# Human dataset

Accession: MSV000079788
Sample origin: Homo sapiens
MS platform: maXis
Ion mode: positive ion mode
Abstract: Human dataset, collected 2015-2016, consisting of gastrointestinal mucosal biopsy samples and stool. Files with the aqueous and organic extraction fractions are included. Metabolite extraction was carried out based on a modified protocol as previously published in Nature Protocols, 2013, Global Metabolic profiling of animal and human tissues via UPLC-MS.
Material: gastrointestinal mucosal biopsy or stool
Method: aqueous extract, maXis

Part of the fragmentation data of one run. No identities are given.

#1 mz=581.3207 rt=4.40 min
104.0540 | 340; 110.0710 | 515; 113.0701 | 298; 115.0870 | 266; 120.0801 | 401; 129.1009 | 428; 130.0966 | 303; 136.0731 | 872; 139.0984 | 283; 141.1004 | 382; 159.0897 | 259; 166.0492 | 313; 166.1150 | 296; 171.1535 | 263; 175.1172 | 988; 183.1489 | 463; 184.1143 | 283; 185.0926 | 261; 185.1642 | 926; 200.1398 | 313; 211.1457 | 283; 213.0834 | 367; 213.1591 | 1000; 228.1327 | 451; 229.1138 | 360; 246.1796 | 298; 247.1380 | 269; 256.1463 | 374; 284.1369 | 269; 303.1089 | 303; 313.2230 | 347; 326.1794 | 278; 387.1959 | 419; 430.2583 | 308; 503.0474 | 296; 511.2706 | 271

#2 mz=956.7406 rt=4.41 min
102.0536 | 234; 129.1039 | 137; 144.0660 | 303; 153.0663 | 141; 172.0600 | 1000; 173.0631 | 247; 203.0644 | 140; 231.0955 | 202; 241.0804 | 415; 245.0753 | 139; 255.1418 | 154; 259.0907 | 333; 260.1201 | 141; 272.1724 | 251; 286.1044 | 168; 301.1034 | 645; 302.1002 | 138; 343.2092 | 452; 356.1073 | 443; 357.1045 | 176; 374.1157 | 352; 430.1458 | 286; 433.1694 | 151; 458.2295 | 204; 545.1738 | 255; 546.1792 | 138; 547.1791 | 152; 630.2835 | 192; 697.2257 | 298; 698.2308 | 166; 701.3225 | 237; 715.2405 | 278; 786.2750 | 383; 787.2830 | 150; 905.4133 | 252; 926.3903 | 237

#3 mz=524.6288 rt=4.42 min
103.0551 | 78; 116.0732 | 85; 120.0794 | 1000; 121.0836 | 193; 129.1006 | 306; 141.1016 | 93; 158.0940 | 97; 159.0746 | 156; 159.1131 | 235; 169.0942 | 80; 173.1268 | 150; 175.1194 | 95; 185.0905 | 83; 186.1256 | 92; 187.1068 | 277; 197.1273 | 111; 198.0849 | 93; 201.1231 | 179; 213.0843 | 154; 213.1542 | 77; 216.1146 | 77; 226.1511 | 96; 231.1129 | 90; 233.1641 | 254; 240.1295 | 166; 243.1792 | 93; 252.1324 | 93; 253.1618 | 96; 254.1495 | 99; 256.1249 | 88; 263.1396 | 185; 309.1476 | 81; 345.1644 | 88; 410.1967 | 87; 422.2588 | 78; 428.2041 | 111

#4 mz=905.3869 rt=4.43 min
102.0535 | 240; 110.0691 | 249; 129.0994 | 372; 130.0467 | 232; 136.0730 | 1000; 137.0779 | 238; 172.0593 | 550; 185.0920 | 216; 187.1111 | 208; 199.0736 | 258; 200.1023 | 266; 213.0866 | 247; 217.0849 | 288; 231.0977 | 524; 241.0798 | 586; 242.1109 | 201; 258.1110 | 353; 259.0895 | 498; 267.1454 | 234; 269.1624 | 253; 286.1700 | 242; 296.1176 | 203; 301.1022 | 851; 342.1294 | 219; 371.1577 | 335; 430.1454 | 472; 531.1893 | 283; 531.2311 | 251; 596.2137 | 431; 596.3063 | 240; 614.2297 | 680; 659.3017 | 206; 685.2646 | 567; 686.2793 | 234; 894.3410 | 353; 896.3463 | 283

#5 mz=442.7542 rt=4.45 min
104.0571 | 164; 110.0684 | 229; 120.0789 | 234; 127.0847 | 517; 129.1000 | 1000; 130.0820 | 224; 130.1044 | 263; 136.0697 | 238; 143.0813 | 371; 147.1106 | 417; 155.0783 | 295; 156.1064 | 273; 159.0885 | 229; 167.0823 | 170; 173.1252 | 216; 183.1122 | 325; 201.1223 | 776; 202.1239 | 182; 213.0852 | 673; 214.1538 | 170; 226.1512 | 186; 228.1319 | 235; 229.1185 | 232; 235.1062 | 182; 246.1842 | 158; 254.1446 | 196; 254.8311 | 170; 283.1854 | 156; 308.1791 | 200; 314.1485 | 172; 326.1643 | 200; 343.1564 | 333; 346.7256 | 176; 381.4546 | 170; 382.2505 | 174; 411.2750 | 172

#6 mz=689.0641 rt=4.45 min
120.0790 | 306; 126.0602 | 308; 127.0862 | 456; 129.1006 | 942; 141.1021 | 472; 155.0817 | 603; 159.0894 | 444; 166.0570 | 303; 169.0979 | 742; 169.1334 | 511; 171.0746 | 381; 175.1160 | 514; 177.0812 | 386; 183.0773 | 478; 183.1511 | 525; 185.0915 | 505; 195.1180 | 344; 198.1262 | 383; 201.1248 | 983; 211.1437 | 333; 215.1407 | 331; 227.1032 | 369; 240.1658 | 306; 261.1219 | 311; 262.1301 | 311; 268.1633 | 528; 269.1212 | 364; 274.1383 | 1000; 341.2182 | 300; 394.2039 | 303; 540.0099 | 414; 582.0139 | 317; 602.0191 | 880; 603.0192 | 367; 611.3481 | 311; 622.0217 | 442

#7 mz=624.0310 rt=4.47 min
331.9512 | 23; 393.9701 | 37; 413.9757 | 25; 455.9864 | 25; 475.9917 | 35; 477.9884 | 51; 540.0049 | 129; 558.0152 | 45; 622.0291 | 1000; 624.0319 | 22

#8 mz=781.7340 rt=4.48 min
129.1017 | 481; 130.0497 | 335; 143.0822 | 539; 147.0756 | 1000; 169.0961 | 342; 173.0892 | 346; 183.0794 | 226; 204.0838 | 271; 213.0852 | 301; 214.1180 | 455; 218.1129 | 372; 226.1185 | 362; 240.1346 | 324; 244.1321 | 411; 256.1276 | 224; 285.1549 | 562; 300.1572 | 238; 311.1663 | 458; 327.1655 | 407; 328.1966 | 365; 337.1859 | 237; 356.1895 | 950; 368.1915 | 395; 382.2055 | 480; 390.1985 | 403; 410.2009 | 288; 427.2282 | 898; 438.2083 | 249; 469.2344 | 240; 481.2344 | 282; 498.2681 | 561; 499.2683 | 257; 500.2697 | 255; 569.2992 | 553; 570.3016 | 257; 640.3417 | 254

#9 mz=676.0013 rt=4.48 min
102.0529 | 563; 110.0695 | 644; 120.0786 | 631; 127.0841 | 249; 129.1005 | 1000; 136.0760 | 547; 141.1000 | 330; 152.0543 | 364; 167.1087 | 262; 169.0990 | 345; 173.0886 | 283; 185.0929 | 246; 186.0921 | 259; 187.0699 | 364; 203.0883 | 309; 211.1080 | 296; 213.0823 | 351; 215.1400 | 280; 226.1503 | 492; 238.1182 | 278; 240.1370 | 280; 243.1417 | 330; 249.1232 | 275; 251.1525 | 246; 257.1323 | 246; 258.1387 | 246; 266.1198 | 264; 326.1721 | 257; 343.1576 | 270; 355.2031 | 251; 365.1866 | 319; 397.2593 | 249; 413.2531 | 296; 415.1832 | 249; 506.2555 | 254; 571.3127 | 330

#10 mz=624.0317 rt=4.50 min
393.9697 | 32; 455.9864 | 27; 475.9918 | 25; 477.9875 | 47; 540.0045 | 111; 558.0162 | 40; 622.0291 | 1000; 624.0309 | 20

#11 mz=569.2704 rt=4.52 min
101.0692 | 190; 103.0551 | 169; 110.0704 | 583; 120.0795 | 285; 121.0827 | 276; 127.0492 | 131; 129.1017 | 418; 136.0743 | 390; 158.0920 | 130; 173.0916 | 146; 173.1275 | 174; 175.1154 | 200; 183.1133 | 204; 185.0901 | 153; 187.1090 | 153; 192.0972 | 135; 193.0981 | 190; 199.1060 | 152; 205.1042 | 185; 227.0969 | 188; 230.1183 | 140; 235.1172 | 276; 237.1220 | 1000; 238.1297 | 136; 244.1666 | 139; 264.1082 | 131; 265.1244 | 178; 282.1424 | 146; 353.1546 | 189; 369.1784 | 203; 400.1610 | 188; 426.1790 | 137; 446.2044 | 147; 471.7123 | 155; 510.7313 | 129; 521.2382 | 136

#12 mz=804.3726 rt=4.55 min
129.1017 | 506; 136.0755 | 220; 158.0804 | 145; 171.1127 | 273; 183.1500 | 161; 185.0544 | 185; 201.0871 | 186; 201.1192 | 165; 229.1161 | 232; 231.0596 | 508; 244.1346 | 155; 250.1207 | 219; 256.1659 | 357; 258.1154 | 151; 284.1926 | 192; 300.1528 | 209; 316.1459 | 257; 324.1516 | 163; 328.1486 | 175; 328.1831 | 144; 344.1424 | 785; 345.1489 | 274; 373.1321 | 151; 397.1667 | 153; 415.1817 | 862; 416.1833 | 173; 438.1782 | 152; 458.2195 | 343; 486.2172 | 1000; 487.2230 | 139; 582.2374 | 245; 599.3052 | 390; 600.3019 | 144; 637.3037 | 200; 640.3080 | 142; 696.2758 | 197

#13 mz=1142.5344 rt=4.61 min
120.0801 | 67; 126.0537 | 154; 127.0591 | 66; 138.0534 | 340; 144.0641 | 325; 145.0714 | 52; 168.0656 | 119; 175.1173 | 62; 186.0749 | 729; 187.0778 | 57; 204.0859 | 1000; 205.0926 | 197; 207.1112 | 66; 213.1173 | 56; 306.1417 | 50; 329.1835 | 53; 359.2378 | 56; 366.1410 | 165; 446.2741 | 109; 447.2708 | 50; 503.2748 | 49; 512.2023 | 64; 616.3755 | 60; 770.4409 | 80; 787.4350 | 250; 788.4458 | 129; 789.4308 | 57; 803.6586 | 53; 858.4798 | 173; 859.4713 | 106; 860.5000 | 67; 907.5239 | 49; 1005.5419 | 106; 1006.5541 | 100; 1092.5804 | 167; 1093.5745 | 67

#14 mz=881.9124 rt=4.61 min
129.1022 | 246; 157.1301 | 119; 159.0758 | 218; 167.1157 | 108; 174.0564 | 146; 187.0703 | 545; 213.1532 | 116; 217.0783 | 178; 258.1073 | 1000; 259.1114 | 257; 283.1743 | 466; 303.1540 | 118; 328.1904 | 132; 335.1682 | 107; 341.2327 | 108; 343.1942 | 271; 346.1385 | 168; 371.1908 | 493; 372.1924 | 221; 399.2234 | 124; 429.2090 | 116; 431.1765 | 159; 442.1860 | 114; 445.2051 | 128; 471.2609 | 188; 500.2304 | 110; 502.2143 | 113; 560.2192 | 116; 585.2791 | 130; 586.2927 | 113; 665.2566 | 159; 674.3334 | 119; 714.3453 | 151; 716.3322 | 112; 717.3222 | 122; 815.3952 | 221

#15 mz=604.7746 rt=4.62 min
99.0529 | 183; 110.0702 | 282; 120.0800 | 952; 129.1016 | 514; 141.0643 | 218; 157.1310 | 240; 159.0752 | 373; 166.0854 | 1000; 173.1252 | 221; 181.0967 | 188; 183.1482 | 196; 185.1261 | 395; 187.0689 | 484; 199.1040 | 188; 201.1245 | 362; 202.0834 | 186; 207.1112 | 298; 208.0750 | 191; 208.1131 | 253; 213.0845 | 328; 217.0781 | 272; 226.1583 | 274; 227.1044 | 231; 227.1766 | 299; 229.1153 | 253; 242.1436 | 199; 243.1207 | 263; 244.0910 | 462; 245.0779 | 193; 247.0725 | 205; 253.1175 | 844; 254.1231 | 215; 284.1654 | 185; 341.1491 | 217; 567.1773 | 185; 578.3192 | 215

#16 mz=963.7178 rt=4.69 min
126.0512 | 388; 129.1006 | 422; 136.0736 | 897; 157.0947 | 401; 157.1319 | 487; 175.1176 | 594; 186.0751 | 361; 204.0856 | 713; 207.1118 | 727; 217.0807 | 363; 227.1125 | 269; 235.1423 | 292; 244.0879 | 271; 254.1468 | 354; 259.0905 | 401; 288.2022 | 352; 300.1546 | 292; 329.1499 | 314; 358.1290 | 285; 359.2384 | 343; 366.1416 | 316; 423.2051 | 296; 429.2426 | 289; 446.2693 | 516; 537.7912 | 271; 603.8287 | 392; 616.3697 | 592; 616.7821 | 267; 617.3717 | 298; 730.4177 | 321; 787.4392 | 1000; 788.4323 | 433; 858.4739 | 628; 859.4809 | 354; 883.0516 | 341; 893.4202 | 336

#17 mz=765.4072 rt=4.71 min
129.1015 | 765; 136.0767 | 365; 138.0537 | 234; 155.0827 | 257; 159.0882 | 390; 166.0598 | 232; 167.0848 | 218; 171.1102 | 427; 183.1139 | 278; 183.1469 | 438; 185.1290 | 247; 186.1230 | 477; 199.1035 | 218; 201.1216 | 234; 209.1384 | 232; 212.1009 | 631; 214.1183 | 239; 223.1558 | 214; 226.1514 | 253; 233.1132 | 363; 237.1323 | 1000; 238.1167 | 228; 243.1353 | 234; 251.1505 | 284; 284.1382 | 212; 298.1115 | 342; 315.1423 | 232; 327.1881 | 317; 342.2018 | 342; 350.2173 | 365; 356.1403 | 282; 372.1925 | 222; 412.2281 | 251; 537.7768 | 297; 540.3023 | 226; 677.9660 | 299

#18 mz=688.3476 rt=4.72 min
110.0697 | 336; 120.0800 | 921; 127.0882 | 293; 129.0657 | 241; 129.1017 | 1000; 133.0608 | 284; 136.0760 | 374; 155.0821 | 502; 157.0598 | 266; 173.1268 | 230; 181.0621 | 281; 183.1481 | 277; 186.1245 | 329; 204.1306 | 279; 213.0829 | 261; 217.0944 | 304; 226.1522 | 248; 227.1002 | 507; 227.1545 | 399; 229.1532 | 239; 235.1106 | 412; 244.1663 | 457; 276.1768 | 281; 302.1461 | 315; 326.1697 | 227; 328.1456 | 293; 348.1356 | 284; 384.2223 | 232; 427.1825 | 236; 471.2940 | 349; 540.0027 | 291; 564.2664 | 284; 602.0265 | 410; 626.3420 | 232; 648.9734 | 261; 668.3535 | 263

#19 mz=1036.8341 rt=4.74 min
175.1181 | 537; 187.0714 | 476; 230.1112 | 378; 239.1488 | 299; 244.0947 | 304; 288.2072 | 376; 316.1125 | 910; 359.2382 | 278; 365.1865 | 310; 365.2155 | 278; 387.1484 | 563; 446.2663 | 492; 488.2012 | 376; 489.2054 | 296; 717.3047 | 331; 730.4197 | 296; 731.4232 | 304; 743.3335 | 288; 787.4413 | 952; 788.4474 | 651; 802.3446 | 421; 851.3561 | 302; 858.4719 | 1000; 859.4773 | 323; 859.8567 | 487; 860.3491 | 357; 860.8721 | 553; 908.3834 | 384; 916.4067 | 283; 916.9063 | 373; 942.9115 | 349; 951.9129 | 394; 952.9418 | 373; 1005.5441 | 878; 1006.5565 | 299; 1036.8392 | 286

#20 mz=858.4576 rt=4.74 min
101.0730 | 135; 129.1004 | 169; 155.0838 | 168; 167.0848 | 112; 171.1150 | 140; 181.0951 | 135; 209.1286 | 116; 215.1411 | 112; 250.1187 | 109; 268.1277 | 133; 283.1242 | 109; 367.1530 | 140; 386.2095 | 122; 394.1724 | 121; 401.2260 | 116; 412.1762 | 172; 480.2487 | 239; 481.2032 | 128; 482.1991 | 127; 497.2808 | 1000; 498.2824 | 247; 500.2879 | 129; 517.2288 | 128; 549.2701 | 110; 568.3167 | 251; 569.3165 | 138; 584.3027 | 116; 594.2874 | 183; 612.2991 | 231; 613.3012 | 114; 617.3121 | 119; 630.3097 | 123; 667.3881 | 207; 731.3964 | 130; 768.4331 | 301; 769.4362 | 139

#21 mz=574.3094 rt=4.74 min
110.0695 | 484; 120.0796 | 618; 127.0856 | 219; 129.1014 | 945; 130.0643 | 265; 134.0447 | 327; 143.1153 | 229; 155.0797 | 217; 159.0923 | 1000; 160.0922 | 193; 166.0633 | 214; 170.0606 | 202; 173.1251 | 339; 183.1109 | 195; 183.1460 | 229; 186.1218 | 240; 187.1064 | 295; 199.1047 | 202; 209.1358 | 232; 211.1410 | 211; 214.1176 | 391; 215.1353 | 257; 220.1056 | 275; 234.1198 | 222; 237.1326 | 853; 238.1183 | 226; 238.1407 | 208; 251.1497 | 296; 343.1680 | 207; 355.1852 | 207; 372.1978 | 211; 400.2269 | 228; 451.2609 | 251; 497.2804 | 445; 498.2791 | 238; 568.3169 | 381

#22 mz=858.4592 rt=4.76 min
110.0706 | 274; 120.0773 | 206; 129.1015 | 453; 136.0753 | 206; 155.0806 | 166; 181.0959 | 265; 185.1276 | 204; 187.0751 | 169; 201.1206 | 170; 202.0783 | 171; 228.1344 | 166; 229.1500 | 454; 258.1473 | 163; 270.1094 | 231; 330.1362 | 167; 343.2049 | 157; 344.1392 | 397; 345.1515 | 211; 394.1657 | 176; 415.1823 | 272; 428.2456 | 163; 438.2337 | 198; 480.2517 | 158; 486.2180 | 202; 487.2211 | 157; 497.2825 | 1000; 498.2829 | 500; 499.2102 | 169; 517.2133 | 187; 568.3195 | 605; 569.3209 | 189; 599.3091 | 276; 630.3041 | 170; 768.4354 | 473; 769.4345 | 377; 830.3939 | 156

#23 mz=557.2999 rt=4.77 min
110.0723 | 610; 120.0795 | 1000; 121.0837 | 161; 129.1005 | 390; 130.0849 | 157; 133.0652 | 144; 136.0794 | 201; 143.1175 | 241; 147.1103 | 384; 155.0923 | 181; 156.0824 | 147; 166.0599 | 139; 167.0795 | 169; 171.1111 | 298; 173.1294 | 173; 181.1069 | 189; 185.1640 | 976; 186.1231 | 168; 186.1675 | 198; 195.1110 | 151; 200.1379 | 157; 201.1251 | 160; 203.0656 | 165; 209.1046 | 153; 213.1573 | 196; 214.1134 | 179; 226.1520 | 148; 243.1335 | 149; 244.1598 | 200; 251.1473 | 234; 258.1460 | 216; 260.0829 | 222; 260.1942 | 259; 286.1425 | 189; 356.1719 | 159; 374.2419 | 249

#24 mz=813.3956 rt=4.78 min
101.0711 | 298; 105.0641 | 479; 110.0709 | 284; 120.0799 | 284; 129.1010 | 876; 136.0727 | 328; 156.0722 | 631; 183.1522 | 331; 185.0881 | 317; 185.1272 | 347; 187.1057 | 427; 199.0703 | 311; 207.1096 | 557; 213.0866 | 314; 216.0970 | 1000; 233.1250 | 281; 244.0883 | 457; 268.1678 | 353; 284.1231 | 377; 293.1349 | 295; 314.1303 | 306; 324.1131 | 287; 344.1557 | 377; 348.1935 | 295; 387.1829 | 320; 497.2788 | 358; 562.7830 | 342; 620.3491 | 298; 655.3420 | 295; 669.3870 | 333; 693.3263 | 289; 718.2775 | 300; 723.9302 | 355; 736.3628 | 364; 760.8757 | 441; 771.3623 | 281

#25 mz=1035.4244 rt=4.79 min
129.1006 | 80; 147.1138 | 82; 158.0443 | 155; 185.1650 | 82; 203.0642 | 139; 231.0599 | 348; 256.1650 | 185; 259.0919 | 95; 273.0716 | 214; 360.0990 | 129; 370.0877 | 86; 388.0971 | 904; 389.0995 | 195; 390.0999 | 84; 426.1475 | 138; 455.1765 | 152; 473.1849 | 524; 474.1952 | 117; 483.1682 | 113; 501.1801 | 1000; 502.1852 | 367; 555.1873 | 115; 572.2192 | 982; 573.2226 | 397; 614.2077 | 92; 643.2535 | 923; 644.2574 | 331; 645.2613 | 100; 743.2586 | 101; 756.3386 | 428; 757.3366 | 205; 758.3353 | 87; 788.4607 | 89; 855.4026 | 157; 887.3025 | 80; 1035.4220 | 264

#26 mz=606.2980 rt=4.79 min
110.0713 | 772; 120.0805 | 617; 129.1017 | 1000; 130.0988 | 179; 136.0741 | 586; 155.0826 | 318; 159.0733 | 239; 162.0988 | 212; 166.0608 | 194; 168.1141 | 173; 171.1103 | 166; 175.1203 | 331; 183.1117 | 168; 187.1060 | 202; 197.1266 | 168; 201.1203 | 371; 207.1209 | 262; 212.1033 | 176; 212.1390 | 223; 213.0867 | 252; 228.1735 | 217; 231.1444 | 204; 235.1172 | 547; 237.1217 | 448; 253.0920 | 189; 277.2226 | 165; 283.1411 | 316; 285.1360 | 204; 381.2140 | 220; 382.1848 | 233; 394.1882 | 218; 498.2122 | 210; 530.2665 | 166; 582.2638 | 230; 597.9886 | 166; 600.2711 | 195

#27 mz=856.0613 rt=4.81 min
110.0702 | 372; 129.1015 | 365; 138.0527 | 339; 152.0570 | 218; 155.0815 | 415; 159.0749 | 314; 172.1153 | 218; 175.1148 | 215; 215.1028 | 211; 215.1380 | 487; 226.1538 | 233; 229.1227 | 226; 229.1543 | 249; 239.1096 | 211; 240.1454 | 222; 271.1434 | 226; 312.1506 | 267; 343.2054 | 422; 344.1443 | 1000; 353.1507 | 238; 369.2127 | 208; 415.1931 | 316; 442.1912 | 215; 454.1872 | 262; 456.2125 | 247; 458.2298 | 541; 462.7475 | 224; 468.1870 | 235; 486.2156 | 619; 497.2787 | 493; 527.2687 | 220; 617.3228 | 206; 630.2978 | 224; 671.3771 | 220; 777.3849 | 208; 806.9752 | 213

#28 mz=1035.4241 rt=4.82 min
120.0779 | 115; 158.0438 | 98; 203.0656 | 107; 231.0613 | 347; 256.1644 | 123; 273.0704 | 183; 316.1521 | 116; 355.2333 | 102; 370.0866 | 98; 388.0981 | 861; 389.0982 | 233; 390.1030 | 106; 454.2986 | 123; 455.1752 | 102; 473.1868 | 348; 474.1860 | 183; 483.1705 | 97; 501.1813 | 914; 502.1867 | 174; 555.1920 | 100; 572.2179 | 1000; 573.2198 | 260; 643.2546 | 746; 644.2525 | 368; 645.2647 | 130; 670.3607 | 102; 688.3891 | 116; 743.2443 | 138; 749.8240 | 114; 756.3368 | 633; 757.3379 | 97; 769.4119 | 112; 855.4040 | 158; 887.2973 | 105; 1001.3401 | 114; 1035.4280 | 224

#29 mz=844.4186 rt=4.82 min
102.0532 | 168; 110.0691 | 206; 113.0673 | 167; 129.1023 | 488; 141.1012 | 164; 167.0797 | 216; 169.1318 | 214; 171.0759 | 173; 183.1472 | 259; 186.0916 | 191; 186.1231 | 178; 213.1213 | 252; 216.0982 | 184; 230.0781 | 268; 241.0903 | 276; 244.1634 | 166; 259.1019 | 353; 271.1415 | 187; 286.1097 | 177; 289.1879 | 298; 303.1461 | 176; 312.1263 | 341; 314.1320 | 186; 330.1367 | 480; 330.1726 | 370; 340.1608 | 258; 351.2112 | 186; 358.1690 | 293; 401.2107 | 1000; 411.1957 | 292; 415.1890 | 174; 429.2100 | 743; 430.2090 | 371; 443.1866 | 236; 572.2101 | 219; 743.3391 | 183

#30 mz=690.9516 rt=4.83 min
110.0710 | 375; 112.0865 | 302; 129.0684 | 319; 129.1021 | 1000; 136.0735 | 438; 155.0842 | 358; 158.0453 | 332; 159.1111 | 358; 167.1182 | 244; 175.1142 | 338; 183.0754 | 239; 185.1277 | 336; 185.1626 | 265; 186.0990 | 261; 187.1047 | 235; 201.1223 | 575; 213.1607 | 252; 227.0984 | 300; 229.1188 | 302; 231.0630 | 571; 237.1324 | 442; 244.1566 | 338; 256.1620 | 315; 258.1407 | 274; 333.1768 | 254; 344.1511 | 252; 385.7423 | 282; 388.0939 | 403; 426.1531 | 246; 427.2070 | 235; 501.1784 | 354; 540.0071 | 384; 582.0132 | 250; 583.2906 | 287; 602.0183 | 407; 622.0227 | 244

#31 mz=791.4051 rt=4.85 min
110.0685 | 185; 129.0991 | 391; 159.0875 | 313; 164.1160 | 83; 166.0578 | 617; 173.0888 | 88; 175.1167 | 82; 183.1082 | 87; 186.1203 | 301; 187.1398 | 81; 209.1354 | 201; 220.1026 | 365; 223.1506 | 120; 227.0974 | 126; 232.1354 | 81; 237.1297 | 1000; 238.1332 | 180; 240.1282 | 98; 244.0869 | 80; 251.1450 | 120; 345.2149 | 99; 350.2104 | 411; 351.2150 | 82; 352.1909 | 138; 356.1376 | 117; 372.1948 | 110; 416.2529 | 123; 451.2576 | 285; 452.2602 | 87; 484.2264 | 89; 545.2928 | 100; 602.3131 | 168; 659.3318 | 771; 660.3370 | 254; 758.4002 | 246; 759.3987 | 118

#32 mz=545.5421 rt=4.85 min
110.0694 | 405; 120.0781 | 450; 129.0999 | 586; 132.0781 | 249; 138.0594 | 178; 143.1140 | 232; 147.1065 | 184; 157.1289 | 170; 159.0883 | 1000; 164.1134 | 154; 166.0589 | 436; 169.1308 | 167; 170.0560 | 183; 186.1212 | 385; 193.0905 | 147; 199.1010 | 229; 209.1373 | 207; 211.1397 | 171; 213.0815 | 341; 215.0941 | 204; 218.1445 | 186; 220.1062 | 173; 227.0910 | 198; 237.1302 | 561; 251.1455 | 204; 252.1492 | 154; 283.1400 | 187; 310.1258 | 154; 343.1793 | 275; 350.2099 | 332; 352.1855 | 251; 356.1419 | 191; 372.1969 | 241; 453.2589 | 156; 471.2604 | 255; 516.3018 | 220

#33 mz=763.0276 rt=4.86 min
103.0506 | 246; 104.0517 | 323; 110.0675 | 304; 120.0783 | 759; 126.0520 | 234; 129.0981 | 1000; 136.0727 | 285; 158.1351 | 318; 159.0762 | 264; 169.1293 | 269; 183.1069 | 232; 183.1457 | 237; 186.0885 | 267; 207.1099 | 264; 213.0806 | 503; 226.1189 | 441; 249.1200 | 241; 258.1413 | 313; 261.1480 | 267; 267.0840 | 246; 267.1408 | 552; 280.1254 | 230; 295.1340 | 392; 300.1367 | 239; 316.1633 | 241; 320.1126 | 237; 335.1440 | 295; 343.1371 | 225; 381.1250 | 309; 383.1818 | 241; 474.2226 | 274; 485.3329 | 262; 571.2429 | 230; 612.3210 | 246; 647.2164 | 255; 684.3462 | 230

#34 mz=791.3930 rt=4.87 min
110.0670 | 217; 129.0977 | 375; 159.0855 | 268; 166.0546 | 400; 171.1047 | 70; 173.0839 | 98; 175.1118 | 74; 186.1172 | 228; 199.1003 | 79; 209.1315 | 244; 214.1114 | 71; 220.0997 | 303; 223.1457 | 77; 227.0932 | 114; 232.1324 | 127; 237.1260 | 1000; 238.1270 | 166; 240.1238 | 108; 251.1412 | 133; 300.1599 | 66; 350.2050 | 384; 351.2090 | 79; 355.1646 | 72; 356.1290 | 108; 372.1900 | 96; 380.1794 | 78; 416.2460 | 133; 433.2404 | 65; 451.2492 | 229; 452.2495 | 90; 602.3031 | 101; 659.3228 | 464; 660.3260 | 131; 750.3642 | 67; 758.3882 | 137; 791.3953 | 66

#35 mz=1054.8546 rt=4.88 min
110.0652 | 108; 129.0963 | 158; 164.1080 | 76; 166.0552 | 242; 167.0580 | 70; 201.1156 | 86; 209.1321 | 106; 212.0926 | 74; 220.1006 | 148; 227.0948 | 118; 232.1283 | 81; 237.1268 | 1000; 238.1255 | 187; 251.1393 | 104; 286.1770 | 72; 305.1332 | 64; 350.2068 | 560; 351.2079 | 106; 352.1812 | 212; 416.2485 | 81; 423.2558 | 95; 433.2402 | 71; 451.2472 | 447; 452.2505 | 124; 622.0201 | 79; 646.8194 | 73; 659.3249 | 65; 673.3319 | 72; 730.3641 | 83; 750.3702 | 68; 860.9247 | 86; 974.5012 | 108; 976.1353 | 92; 1021.4977 | 70; 1050.2408 | 66; 1054.8567 | 228

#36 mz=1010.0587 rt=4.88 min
143.0754 | 94; 158.0379 | 150; 175.1135 | 76; 185.1198 | 81; 203.0589 | 158; 231.0528 | 286; 232.0491 | 72; 256.1563 | 225; 272.1617 | 91; 273.0600 | 281; 284.1809 | 88; 288.0571 | 99; 342.0773 | 75; 343.1959 | 233; 360.0914 | 115; 370.0729 | 116; 388.0837 | 898; 389.0879 | 258; 455.1621 | 102; 458.2213 | 185; 473.1693 | 268; 501.1642 | 1000; 502.1683 | 205; 554.1791 | 82; 572.1985 | 640; 573.2034 | 194; 630.2593 | 145; 643.2344 | 495; 644.2347 | 270; 645.2369 | 137; 756.3128 | 242; 757.3185 | 147; 855.3756 | 100; 905.3804 | 73; 906.3822 | 75; 1010.0712 | 80

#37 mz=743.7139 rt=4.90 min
129.1002 | 427; 131.0793 | 457; 136.0731 | 122; 141.0991 | 123; 159.0740 | 537; 173.0877 | 302; 175.1158 | 136; 183.1085 | 193; 186.1190 | 275; 201.1199 | 130; 214.1141 | 147; 215.1061 | 119; 232.1345 | 149; 244.0906 | 131; 245.0710 | 157; 254.1459 | 157; 258.1393 | 251; 272.1557 | 151; 285.1862 | 133; 313.1429 | 209; 315.1234 | 145; 341.1741 | 246; 344.1332 | 129; 345.2201 | 118; 355.1675 | 118; 359.1842 | 204; 372.1957 | 120; 412.2097 | 229; 416.2516 | 170; 430.2222 | 161; 525.2941 | 116; 543.3038 | 186; 545.2930 | 118; 602.3124 | 195; 659.3331 | 1000; 660.3376 | 246

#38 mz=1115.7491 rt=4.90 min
120.0773 | 617; 131.1145 | 458; 143.1133 | 197; 170.0939 | 229; 175.1137 | 473; 185.0943 | 250; 186.0746 | 242; 207.1066 | 368; 214.1516 | 206; 225.1174 | 270; 235.1053 | 238; 242.1441 | 1000; 243.1472 | 341; 263.0952 | 385; 286.1697 | 236; 339.1950 | 250; 343.1057 | 225; 343.1990 | 263; 375.2267 | 341; 412.2099 | 231; 416.2520 | 270; 462.2543 | 263; 463.2704 | 214; 525.3112 | 201; 541.7477 | 201; 543.3119 | 210; 549.2820 | 685; 672.2663 | 227; 735.3466 | 317; 736.3657 | 255; 864.3922 | 437; 865.3884 | 276; 935.4183 | 602; 936.4479 | 426; 991.7621 | 396; 1082.4944 | 223

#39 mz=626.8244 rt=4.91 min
61.9099 | 68; 102.0529 | 90; 110.0725 | 78; 129.1010 | 278; 158.0403 | 76; 159.0920 | 147; 171.0701 | 77; 172.1038 | 78; 183.1091 | 69; 186.1190 | 76; 187.1080 | 75; 201.1179 | 125; 213.0830 | 70; 220.1068 | 112; 223.1488 | 76; 226.1469 | 117; 227.1026 | 81; 237.1284 | 282; 247.0683 | 91; 290.0907 | 91; 295.1078 | 77; 328.1405 | 76; 344.1374 | 82; 350.2066 | 78; 355.1625 | 95; 412.2093 | 84; 466.2440 | 75; 528.9455 | 86; 537.7731 | 88; 540.9963 | 74; 542.0026 | 173; 559.0007 | 71; 622.0261 | 75; 623.0228 | 285; 624.0212 | 1000; 625.0197 | 87

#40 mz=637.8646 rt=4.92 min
110.0714 | 144; 120.0809 | 158; 129.1016 | 349; 136.0759 | 324; 159.0919 | 156; 171.0938 | 101; 171.1492 | 222; 175.1197 | 261; 185.1638 | 94; 195.1128 | 111; 199.1426 | 237; 199.1793 | 1000; 200.1844 | 146; 213.0825 | 131; 213.1628 | 166; 220.1062 | 98; 221.1306 | 108; 227.1755 | 928; 227.2163 | 105; 228.1747 | 106; 230.1126 | 115; 235.1432 | 113; 237.1326 | 105; 256.1445 | 214; 263.1385 | 113; 277.1559 | 91; 284.1360 | 140; 312.2223 | 129; 326.2415 | 416; 327.2453 | 98; 344.1813 | 136; 385.1818 | 93; 387.1993 | 145; 590.2984 | 151; 602.0229 | 166; 616.3116 | 97
